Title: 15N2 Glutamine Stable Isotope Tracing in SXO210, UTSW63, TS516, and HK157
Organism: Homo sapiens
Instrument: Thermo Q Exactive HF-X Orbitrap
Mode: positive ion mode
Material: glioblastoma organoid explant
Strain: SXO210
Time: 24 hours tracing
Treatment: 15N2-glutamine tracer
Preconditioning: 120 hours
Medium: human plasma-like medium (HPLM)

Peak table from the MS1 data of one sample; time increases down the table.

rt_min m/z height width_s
14.46 256.983 7.2e4 50
14.46 122.088 7.1e4 29
14.46 388.127 5.5e4 42
14.46 117.066 5.3e4 58
14.46 200.128 5.1e4 6
14.46 355.011 4.6e4 33
14.46 364.836 4.0e4 6
14.48 429.087 6.8e5 83
14.48 181.028 4.6e5 25
14.48 223.063 4.6e5 77
14.48 239.094 3.4e5 97
14.48 104.016 2.1e5 97
14.48 264.011 2.1e5 46
14.48 225.042 2.0e5 66
14.48 452.880 1.9e5 3
14.48 248.058 1.3e5 23
14.48 114.073 1.2e5 15
14.48 378.900 9.0e4 50
14.48 293.988 8.2e4 7
14.48 354.925 6.7e4 8
14.48 190.107 4.3e4 9
14.48 180.044 3.7e4 10
